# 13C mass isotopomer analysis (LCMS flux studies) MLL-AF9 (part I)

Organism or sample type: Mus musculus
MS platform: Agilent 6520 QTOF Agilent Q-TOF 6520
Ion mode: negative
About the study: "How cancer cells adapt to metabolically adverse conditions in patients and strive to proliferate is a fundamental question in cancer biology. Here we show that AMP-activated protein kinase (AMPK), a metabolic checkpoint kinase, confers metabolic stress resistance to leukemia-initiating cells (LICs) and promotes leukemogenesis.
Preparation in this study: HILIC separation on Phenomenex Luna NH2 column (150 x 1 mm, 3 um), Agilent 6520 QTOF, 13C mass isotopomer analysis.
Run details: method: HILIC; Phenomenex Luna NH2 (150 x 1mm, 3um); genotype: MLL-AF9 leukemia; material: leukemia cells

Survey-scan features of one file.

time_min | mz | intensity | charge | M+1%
17.32 | 422.107 | 1.4e3 | - | -
17.32 | 474.229 | 1.3e3 | - | -
17.33 | 970.473 | 4.7e3 | 1 | 56
17.33 | 742.066 | 4.5e3 | - | -
17.33 | 485.232 | 2.0e3 | 2 | 40
17.33 | 620.021 | 1.7e3 | - | -
17.33 | 521.112 | 1.7e3 | - | -
17.33 | 276.048 | 1.6e3 | - | -
17.33 | 531.280 | 1.4e3 | - | -
17.35 | 442.134 | 2.8e3 | - | -
17.35 | 501.264 | 2.1e3 | - | -
17.35 | 214.910 | 1.3e3 | - | -
17.37 | 117.019 | 1.4e3 | - | -
17.37 | 198.953 | 1.3e3 | - | -
17.40 | 431.176 | 1.4e3 | - | -
17.42 | 652.304 | 2.2e3 | 2 | 48
17.43 | 260.918 | 3.6e3 | - | -
17.43 | 388.131 | 2.7e3 | - | -
17.43 | 195.033 | 1.6e3 | - | -
17.43 | 390.128 | 1.3e3 | - | -
17.45 | 871.405 | 4.7e3 | 1 | 45
17.45 | 435.197 | 3.6e3 | 2 | 48
17.45 | 327.032 | 1.7e3 | - | -
17.45 | 311.911 | 1.4e3 | - | -
17.47 | 486.248 | 2.2e3 | - | -
17.47 | 271.158 | 2.0e3 | - | -
17.47 | 304.062 | 1.6e3 | - | -
17.47 | 346.070 | 1.5e3 | - | -
17.48 | 235.180 | 1.4e3 | - | -
17.48 | 275.933 | 1.3e3 | - | -
17.50 | 196.976 | 5.8e3 | - | -
17.50 | 129.020 | 2.3e3 | - | -
17.50 | 527.277 | 1.4e3 | - | -
17.52 | 152.985 | 2.5e3 | - | -
17.52 | 173.004 | 1.9e3 | - | -
17.52 | 399.051 | 1.3e3 | - | -
17.53 | 184.986 | 3.3e3 | - | -
17.53 | 283.263 | 2.1e3 | - | -
17.53 | 288.066 | 1.6e3 | - | -
17.53 | 207.070 | 1.5e3 | - | -
17.55 | 472.248 | 2.5e3 | - | -
17.55 | 234.921 | 1.6e3 | - | -
17.55 | 330.085 | 1.5e3 | - | -
17.58 | 458.219 | 1.4e3 | - | -
17.58 | 415.176 | 1.4e3 | - | -
17.60 | 314.905 | 2.3e3 | 1 | 20
17.62 | 488.269 | 1.5e3 | - | -
17.63 | 517.269 | 1.7e3 | - | -
17.63 | 234.919 | 1.3e3 | - | -
17.65 | 214.913 | 1.5e3 | - | -
17.67 | 372.133 | 1.3e3 | - | -
17.68 | 460.228 | 1.3e3 | - | -
17.70 | 197.807 | 1.8e3 | - | -
17.72 | 475.940 | 2.0e3 | - | -
17.73 | 246.966 | 2.2e3 | - | -
17.73 | 336.897 | 2.0e3 | - | -
17.73 | 327.028 | 1.9e3 | - | -
17.78 | 440.130 | 2.1e3 | - | -
17.78 | 197.806 | 1.5e3 | - | -
17.80 | 423.091 | 1.5e3 | - | -
17.82 | 488.264 | 1.2e3 | - | -
17.83 | 196.902 | 1.3e3 | - | -
17.85 | 719.055 | 4.0e3 | 2 | 62
17.85 | 958.743 | 1.9e3 | 3 | 127
17.85 | 460.228 | 1.3e3 | - | -
17.87 | 718.804 | 3.0e3 | 2 | 109
17.87 | 529.286 | 2.2e3 | - | -
17.88 | 656.187 | 1.3e3 | - | -
17.90 | 403.178 | 1.7e3 | - | -
17.92 | 514.882 | 2.5e3 | - | -
17.92 | 323.028 | 2.1e3 | - | -
17.92 | 478.919 | 1.4e3 | - | -
17.93 | 175.042 | 3.9e3 | - | -
17.93 | 274.049 | 2.5e3 | - | -
17.93 | 476.923 | 2.3e3 | - | -
17.95 | 388.131 | 2.1e3 | - | -
17.95 | 480.971 | 1.5e3 | - | -
17.95 | 424.974 | 1.5e3 | - | -
17.97 | 521.934 | 3.4e3 | - | -
17.97 | 347.087 | 1.9e3 | - | -
17.97 | 390.124 | 1.4e3 | - | -
17.98 | 503.997 | 5.7e3 | - | -
17.98 | 853.052 | 3.5e3 | 1 | 29
17.98 | 408.010 | 2.6e3 | - | -
17.98 | 485.982 | 2.1e3 | - | -
17.98 | 611.838 | 1.6e3 | - | -
17.98 | 328.042 | 1.5e3 | - | -
17.98 | 928.956 | 1.5e3 | - | -
18.00 | 448.002 | 5.7e3 | 1 | 12
18.00 | 483.978 | 4.6e3 | - | -
18.00 | 158.925 | 2.8e3 | - | -
18.00 | 891.004 | 1.9e3 | - | -
18.00 | 613.842 | 1.6e3 | - | -
18.00 | 561.952 | 1.5e3 | - | -
18.00 | 523.945 | 1.4e3 | - | -
18.03 | 192.958 | 1.7e3 | - | -
18.03 | 488.272 | 1.6e3 | - | -
18.05 | 830.356 | 1.9e3 | 3 | 113
18.08 | 327.030 | 1.4e3 | - | -
18.12 | 513.295 | 2.7e3 | - | -
18.12 | 502.254 | 1.4e3 | - | -
18.12 | 743.942 | 1.3e3 | - | -
18.13 | 389.125 | 1.7e3 | - | -
18.13 | 531.280 | 1.5e3 | - | -
18.13 | 543.286 | 1.3e3 | - | -
18.15 | 529.287 | 2.4e3 | - | -
18.15 | 458.220 | 1.3e3 | - | -
18.15 | 275.935 | 1.3e3 | - | -
18.15 | 744.144 | 1.3e3 | - | -
18.17 | 331.104 | 2.9e3 | - | -
18.17 | 271.156 | 2.5e3 | - | -
18.17 | 329.092 | 2.0e3 | - | -
18.17 | 374.145 | 1.3e3 | - | -
18.18 | 533.175 | 1.4e3 | - | -
18.18 | 390.131 | 1.3e3 | - | -
18.20 | 317.095 | 1.8e3 | - | -
18.20 | 423.095 | 1.7e3 | - | -
18.20 | 143.106 | 1.7e3 | - | -
18.20 | 471.256 | 1.6e3 | - | -
18.22 | 174.952 | 2.0e3 | - | -
18.23 | 345.089 | 3.8e3 | - | -
18.23 | 444.237 | 1.9e3 | - | -
18.25 | 527.272 | 1.2e3 | - | -
18.27 | 108.901 | 1.5e3 | - | -
18.28 | 388.130 | 2.5e3 | - | -
18.28 | 210.931 | 2.3e3 | - | -
18.30 | 249.033 | 3.9e3 | - | -
18.30 | 307.078 | 1.8e3 | - | -
18.30 | 311.911 | 1.4e3 | - | -
18.32 | 110.898 | 2.4e3 | - | -
18.32 | 261.056 | 1.7e3 | - | -
18.33 | 501.264 | 2.2e3 | - | -
18.35 | 234.921 | 1.3e3 | - | -
18.37 | 635.249 | 1.4e3 | - | -
18.38 | 192.955 | 1.4e3 | - | -
18.42 | 260.918 | 4.7e3 | - | -
18.42 | 499.277 | 1.4e3 | - | -
18.42 | 195.032 | 1.3e3 | - | -
18.47 | 347.087 | 1.7e3 | - | -
18.47 | 358.155 | 1.7e3 | - | -
18.48 | 531.284 | 1.5e3 | - | -
18.50 | 515.283 | 2.9e3 | - | -
18.50 | 214.913 | 1.4e3 | - | -
18.52 | 470.255 | 4.7e3 | - | -
18.52 | 249.034 | 3.6e3 | - | -
18.52 | 489.273 | 2.3e3 | - | -
18.52 | 235.181 | 1.2e3 | - | -
18.53 | 389.122 | 1.7e3 | - | -
18.53 | 248.042 | 1.4e3 | - | -
18.55 | 274.052 | 2.9e3 | - | -
18.57 | 359.132 | 1.4e3 | 2 | 39
18.57 | 431.174 | 1.4e3 | - | -
18.58 | 487.280 | 3.9e3 | - | -
18.58 | 331.103 | 2.8e3 | - | -
18.58 | 368.999 | 2.6e3 | - | -
18.58 | 330.080 | 1.6e3 | - | -
18.62 | 336.900 | 1.9e3 | - | -
18.62 | 134.045 | 1.5e3 | - | -
18.62 | 172.522 | 1.4e3 | - | -
18.62 | 808.117 | 1.3e3 | 1 | 42
18.63 | 230.529 | 5.5e3 | - | -
18.63 | 346.062 | 2.1e3 | - | -
18.63 | 484.047 | 1.6e3 | - | -
18.63 | 573.955 | 1.6e3 | - | -
18.65 | 522.032 | 2.3e3 | 1 | 20
18.65 | 208.533 | 2.2e3 | - | -
18.65 | 134.048 | 1.4e3 | - | -
18.67 | 481.976 | 4.0e3 | - | -
18.67 | 260.514 | 1.5e3 | - | -
18.67 | 434.898 | 1.4e3 | 1 | 29
18.67 | 519.933 | 1.4e3 | - | -
18.68 | 360.970 | 2.8e3 | - | -
18.68 | 666.589 | 2.0e3 | 3 | 87
18.70 | 450.876 | 3.1e3 | - | -
18.72 | 162.839 | 1.8e3 | - | -
18.72 | 452.870 | 1.3e3 | - | -
18.73 | 982.400 | 1.7e3 | 2 | 101
18.77 | 479.969 | 2.0e3 | - | -
18.82 | 157.122 | 2.1e3 | - | -
18.83 | 527.968 | 4.4e3 | 1 | 16
18.83 | 325.031 | 2.5e3 | - | -
18.83 | 565.932 | 2.3e3 | - | -
18.85 | 581.901 | 4.7e3 | 1 | 18
18.85 | 579.910 | 4.5e3 | - | -
18.85 | 601.897 | 2.2e3 | - | -
18.85 | 652.044 | 2.1e3 | 1 | 27
18.85 | 174.989 | 1.5e3 | - | -
18.87 | 617.871 | 6.0e3 | 1 | 17
18.87 | 563.934 | 1.7e3 | - | -
18.87 | 655.832 | 1.6e3 | - | -
18.88 | 148.862 | 2.5e3 | - | -
18.88 | 158.924 | 2.4e3 | - | -
18.88 | 346.065 | 1.5e3 | - | -
18.90 | 192.957 | 2.9e3 | - | -
18.90 | 402.995 | 2.1e3 | - | -
18.90 | 408.011 | 1.5e3 | - | -
18.90 | 235.179 | 1.4e3 | - | -
18.92 | 603.911 | 1.4e3 | - | -
18.93 | 520.915 | 4.5e3 | 1 | 12
18.93 | 664.324 | 1.3e3 | - | -
18.95 | 558.874 | 1.3e3 | - | -
18.97 | 483.963 | 1.9e3 | 1 | 41
18.98 | 517.270 | 1.9e3 | - | -
19.02 | 329.919 | 2.3e3 | - | -
19.02 | 382.548 | 1.3e3 | - | -
19.05 | 766.106 | 2.4e3 | 1 | 41
19.05 | 304.062 | 1.3e3 | - | -
19.07 | 390.129 | 1.4e3 | - | -
19.08 | 112.895 | 1.8e3 | - | -
19.10 | 274.050 | 2.4e3 | - | -
19.10 | 664.322 | 1.6e3 | - | -
19.10 | 499.282 | 1.3e3 | - | -
19.12 | 744.085 | 2.2e3 | 1 | 23
19.12 | 197.806 | 1.7e3 | - | -
19.12 | 330.080 | 1.4e3 | - | -
19.12 | 288.066 | 1.4e3 | - | -
19.12 | 782.038 | 1.4e3 | - | -
19.13 | 283.263 | 1.7e3 | - | -
19.13 | 234.923 | 1.3e3 | - | -
19.15 | 527.276 | 1.3e3 | - | -
19.15 | 531.282 | 1.3e3 | - | -
19.17 | 617.239 | 1.3e3 | - | -
19.18 | 317.096 | 1.5e3 | - | -
19.20 | 558.063 | 1.9e3 | - | -
19.20 | 423.094 | 1.6e3 | - | -
19.22 | 347.089 | 1.9e3 | - | -
19.23 | 389.121 | 1.4e3 | - | -
19.23 | 422.107 | 1.3e3 | - | -
19.27 | 174.949 | 2.0e3 | - | -
19.27 | 358.155 | 1.6e3 | - | -
19.27 | 248.044 | 1.3e3 | - | -
19.30 | 441.134 | 1.5e3 | - | -
19.32 | 809.646 | 1.5e3 | - | -
19.35 | 119.034 | 2.0e3 | - | -
19.35 | 195.031 | 1.3e3 | - | -
19.37 | 274.051 | 2.7e3 | - | -
19.37 | 503.272 | 2.6e3 | - | -
19.37 | 426.021 | 2.4e3 | - | -
19.38 | 175.043 | 3.2e3 | - | -
19.45 | 338.987 | 1.3e3 | - | -
19.47 | 672.221 | 1.4e3 | - | -
19.50 | 313.906 | 2.2e3 | - | -
19.50 | 207.068 | 1.9e3 | - | -
19.50 | 234.922 | 1.3e3 | - | -
19.53 | 331.103 | 2.2e3 | - | -
19.55 | 501.264 | 1.9e3 | - | -
19.57 | 486.248 | 1.6e3 | - | -
19.58 | 261.056 | 1.4e3 | - | -
19.60 | 330.080 | 1.4e3 | - | -
19.63 | 174.952 | 2.1e3 | - | -
19.63 | 288.067 | 1.3e3 | - | -
19.65 | 195.808 | 1.5e3 | - | -
19.67 | 329.921 | 3.0e3 | - | -
19.67 | 174.953 | 1.9e3 | - | -
19.67 | 283.264 | 1.4e3 | - | -
19.70 | 521.982 | 3.2e3 | - | -
19.75 | 249.034 | 3.2e3 | - | -
19.75 | 670.222 | 1.8e3 | - | -
19.77 | 115.075 | 1.4e3 | - | -
19.78 | 275.934 | 1.6e3 | - | -
19.82 | 440.871 | 1.7e3 | - | -
19.83 | 505.270 | 1.3e3 | - | -
19.85 | 271.160 | 1.7e3 | - | -
19.85 | 112.896 | 1.4e3 | - | -
19.87 | 331.099 | 1.9e3 | - | -
19.87 | 196.902 | 1.3e3 | - | -
19.87 | 276.046 | 1.3e3 | - | -
19.88 | 208.933 | 5.2e3 | - | -
19.88 | 517.265 | 1.3e3 | - | -
19.90 | 358.152 | 1.3e3 | - | -
19.92 | 136.935 | 2.5e3 | - | -
19.92 | 488.271 | 1.7e3 | - | -
19.95 | 249.037 | 3.0e3 | - | -
20.00 | 636.244 | 1.9e3 | - | -
20.02 | 329.093 | 1.9e3 | - | -
20.02 | 517.273 | 1.3e3 | - | -
20.03 | 234.922 | 1.8e3 | - | -
20.05 | 460.228 | 1.3e3 | - | -
20.07 | 276.930 | 5.4e3 | - | -
20.07 | 249.034 | 2.7e3 | - | -
20.08 | 381.907 | 1.3e3 | - | -
20.15 | 517.266 | 1.3e3 | - | -
20.17 | 345.088 | 2.9e3 | - | -
20.18 | 197.808 | 2.0e3 | - | -
20.18 | 358.155 | 1.3e3 | - | -
20.20 | 389.123 | 1.3e3 | - | -
20.23 | 271.156 | 1.8e3 | - | -
20.25 | 325.028 | 2.0e3 | - | -
20.28 | 195.035 | 1.4e3 | - | -
20.30 | 261.055 | 1.5e3 | 1 | 27
20.38 | 635.250 | 1.4e3 | - | -
20.42 | 248.971 | 4.5e3 | - | -
20.42 | 307.078 | 1.7e3 | - | -
20.42 | 283.261 | 1.5e3 | - | -
20.45 | 249.035 | 2.9e3 | - | -
20.45 | 286.912 | 1.3e3 | - | -
20.47 | 210.934 | 2.1e3 | - | -
20.55 | 488.273 | 1.3e3 | - | -
20.58 | 192.957 | 1.6e3 | - | -
20.60 | 318.885 | 1.5e3 | - | -
20.60 | 317.093 | 1.3e3 | - | -
20.62 | 517.269 | 1.4e3 | - | -
20.63 | 234.921 | 1.5e3 | - | -
20.63 | 195.032 | 1.3e3 | - | -
20.65 | 307.081 | 1.6e3 | - | -
20.67 | 635.248 | 1.3e3 | - | -
20.70 | 217.001 | 5.1e3 | - | -
20.73 | 195.810 | 1.3e3 | - | -
20.73 | 358.152 | 1.3e3 | - | -
20.77 | 325.030 | 1.8e3 | - | -
20.77 | 444.238 | 1.4e3 | - | -
20.77 | 233.923 | 1.3e3 | - | -
20.83 | 956.974 | 1.6e3 | - | -
20.85 | 119.034 | 3.8e3 | - | -
20.85 | 705.993 | 2.0e3 | - | -
20.90 | 255.231 | 2.1e3 | 1 | 24
20.93 | 141.015 | 1.3e3 | - | -
20.95 | 333.914 | 1.4e3 | - | -
21.02 | 175.042 | 4.0e3 | - | -
21.02 | 329.091 | 1.5e3 | - | -
21.02 | 358.156 | 1.3e3 | - | -
21.08 | 249.036 | 2.7e3 | - | -
21.08 | 174.953 | 2.2e3 | - | -
21.10 | 333.917 | 1.3e3 | - | -
21.17 | 313.907 | 2.7e3 | - | -
21.28 | 672.220 | 1.3e3 | - | -
21.30 | 331.094 | 1.7e3 | - | -
21.33 | 195.032 | 1.3e3 | - | -
21.38 | 329.090 | 1.3e3 | - | -
21.43 | 489.272 | 1.5e3 | - | -
21.43 | 331.099 | 1.4e3 | - | -
21.48 | 277.930 | 1.8e3 | - | -
21.52 | 484.878 | 1.3e3 | - | -
21.55 | 362.891 | 1.5e3 | 1 | 37
21.55 | 636.249 | 1.3e3 | - | -
21.58 | 209.934 | 1.4e3 | - | -
21.62 | 381.905 | 1.7e3 | - | -
21.62 | 195.809 | 1.4e3 | - | -
21.65 | 249.034 | 2.2e3 | - | -
21.65 | 396.863 | 1.6e3 | - | -
21.65 | 233.926 | 1.5e3 | - | -
21.68 | 489.277 | 1.5e3 | - | -
21.72 | 325.024 | 1.3e3 | - | -
21.75 | 484.880 | 1.4e3 | 1 | 33
21.78 | 318.887 | 1.7e3 | - | -
21.78 | 381.908 | 1.6e3 | - | -
21.82 | 329.091 | 1.3e3 | - | -
21.85 | 331.917 | 4.3e3 | - | -
21.85 | 196.902 | 1.9e3 | - | -
21.87 | 271.156 | 1.3e3 | - | -
21.95 | 248.971 | 2.7e3 | - | -
22.07 | 292.890 | 1.3e3 | - | -
22.13 | 249.035 | 1.7e3 | - | -
22.15 | 311.910 | 3.3e3 | - | -
22.17 | 380.904 | 5.9e3 | - | -
22.17 | 489.273 | 1.4e3 | - | -
22.18 | 155.945 | 1.3e3 | - | -
22.22 | 261.054 | 1.4e3 | - | -
22.27 | 162.837 | 2.2e3 | - | -
22.28 | 174.953 | 2.5e3 | - | -
22.28 | 362.893 | 1.7e3 | - | -
22.30 | 318.886 | 1.9e3 | - | -
22.32 | 484.878 | 1.4e3 | - | -
22.32 | 442.869 | 1.3e3 | - | -
22.33 | 331.094 | 1.3e3 | - | -
22.38 | 275.933 | 2.1e3 | - | -
22.38 | 278.929 | 1.3e3 | - | -
22.40 | 434.891 | 2.5e3 | - | -
22.47 | 261.918 | 1.2e3 | - | -
22.50 | 329.921 | 4.0e3 | - | -
22.50 | 233.922 | 2.1e3 | - | -
22.57 | 362.893 | 1.8e3 | - | -
22.60 | 234.923 | 2.0e3 | - | -
22.62 | 381.903 | 2.1e3 | - | -
22.63 | 314.904 | 5.9e3 | - | -
22.65 | 433.893 | 1.2e3 | - | -
22.68 | 196.902 | 2.1e3 | - | -
22.68 | 195.809 | 1.3e3 | - | -
22.72 | 441.870 | 1.8e3 | - | -
22.78 | 214.912 | 3.0e3 | - | -
22.80 | 440.870 | 4.5e3 | - | -
22.80 | 434.890 | 2.5e3 | - | -
22.82 | 379.907 | 2.9e3 | - | -
22.83 | 382.901 | 1.5e3 | - | -
22.85 | 146.865 | 4.9e3 | - | -
22.90 | 439.874 | 2.3e3 | - | -
22.90 | 283.263 | 1.8e3 | - | -
23.03 | 484.877 | 1.6e3 | - | -
23.03 | 278.924 | 1.3e3 | - | -
23.05 | 670.216 | 1.3e3 | - | -
23.10 | 156.943 | 1.3e3 | - | -
23.13 | 439.873 | 2.4e3 | - | -
23.20 | 174.953 | 2.8e3 | - | -
23.22 | 333.916 | 1.2e3 | - | -
23.25 | 277.929 | 1.8e3 | - | -
23.27 | 234.920 | 2.4e3 | - | -
23.27 | 345.087 | 1.3e3 | - | -
23.30 | 439.876 | 1.9e3 | - | -
23.33 | 333.911 | 1.5e3 | - | -
23.35 | 157.121 | 1.6e3 | - | -
